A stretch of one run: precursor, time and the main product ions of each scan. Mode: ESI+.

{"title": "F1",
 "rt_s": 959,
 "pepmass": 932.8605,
 "mz_values": [932.871, 932.862, 932.853, 661.600, 572.191],
 "intensity_values": [999, 912, 669, 92, 46]}

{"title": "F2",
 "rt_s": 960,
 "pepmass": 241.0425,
 "mz_values": [241.045, 241.041, 182.992, 181.980, 181.027, 181.023, 181.019, 180.975, 163.998, 139.999, 116.141],
 "intensity_values": [999, 749, 152, 201, 602, 749, 651, 201, 299, 401, 152]}

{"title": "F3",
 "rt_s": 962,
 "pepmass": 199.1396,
 "mz_values": [199.141, 158.012, 157.969, 157.934, 111.119, 98.974, 69.071],
 "intensity_values": [999, 928, 211, 211, 281, 436, 211]}

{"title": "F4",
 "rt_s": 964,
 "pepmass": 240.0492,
 "mz_values": [240.052, 240.046, 180.992, 180.030, 127.086],
 "intensity_values": [999, 803, 294, 607, 901]}

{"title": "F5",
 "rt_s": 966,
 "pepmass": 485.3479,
 "mz_values": [485.343, 59.071, 59.062],
 "intensity_values": [999, 328, 671]}

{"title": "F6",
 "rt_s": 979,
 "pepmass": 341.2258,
 "mz_values": [341.228, 341.222, 179.023, 152.063, 59.068, 59.063],
 "intensity_values": [999, 573, 140, 140, 216, 216]}

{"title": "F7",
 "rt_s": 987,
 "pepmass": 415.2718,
 "mz_values": [415.277, 357.224, 59.065],
 "intensity_values": [999, 131, 131]}

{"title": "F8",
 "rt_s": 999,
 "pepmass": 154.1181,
 "mz_values": [154.120, 126.086, 125.082, 112.053, 72.041, 59.061],
 "intensity_values": [999, 75, 75, 38, 38, 38]}

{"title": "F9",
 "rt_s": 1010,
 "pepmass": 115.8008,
 "mz_values": [74.105, 74.099, 72.082],
 "intensity_values": [166, 999, 50]}

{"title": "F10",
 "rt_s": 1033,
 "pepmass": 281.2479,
 "mz_values": [207.088, 207.084, 206.087, 151.027, 150.025, 149.025, 149.021],
 "intensity_values": [682, 378, 378, 999, 804, 621, 560]}

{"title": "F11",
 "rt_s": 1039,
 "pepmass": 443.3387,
 "mz_values": [443.344, 443.338, 443.332, 383.270, 117.110, 59.069],
 "intensity_values": [999, 803, 548, 98, 147, 98]}

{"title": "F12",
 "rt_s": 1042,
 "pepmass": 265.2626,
 "mz_values": [247.239, 205.085, 149.023, 149.020],
 "intensity_values": [244, 341, 999, 901]}

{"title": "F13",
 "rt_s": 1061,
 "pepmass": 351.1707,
 "mz_values": [351.174, 351.169, 268.996, 268.989, 186.994, 179.030],
 "intensity_values": [999, 854, 708, 416, 354, 416]}

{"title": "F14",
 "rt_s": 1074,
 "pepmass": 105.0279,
 "mz_values": [105.030, 105.027, 77.047, 77.037, 62.996, 62.979, 61.013, 59.073],
 "intensity_values": [939, 999, 142, 46, 92, 46, 46, 46]}

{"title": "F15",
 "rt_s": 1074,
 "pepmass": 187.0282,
 "mz_values": [169.966, 145.096, 105.028, 105.025, 104.996, 104.994, 104.991],
 "intensity_values": [696, 304, 999, 402, 597, 999, 999]}

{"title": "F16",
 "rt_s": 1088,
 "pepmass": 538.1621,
 "mz_values": [538.169, 538.162, 521.150, 521.128, 493.749, 489.517, 485.349, 432.074, 421.917, 417.023, 413.812, 283.045, 281.044, 223.062],
 "intensity_values": [999, 606, 70, 108, 35, 35, 35, 35, 35, 35, 35, 70, 70, 35]}

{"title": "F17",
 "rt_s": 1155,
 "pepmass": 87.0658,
 "mz_values": [87.065, 87.063, 70.028, 59.065, 59.054, 59.047, 58.072],
 "intensity_values": [848, 999, 137, 137, 274, 137, 137]}

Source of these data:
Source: Homo sapiens
Preparation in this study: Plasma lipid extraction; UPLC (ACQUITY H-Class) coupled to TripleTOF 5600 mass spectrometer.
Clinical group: cervical cancer
Material: plasma
Project: Comparable plasma lipid changes in patients with high-grade cervical intraepithelial neoplasia and patients with cervical cancer
Tags: Cervical cancer, Lipid metabolism
MassIVE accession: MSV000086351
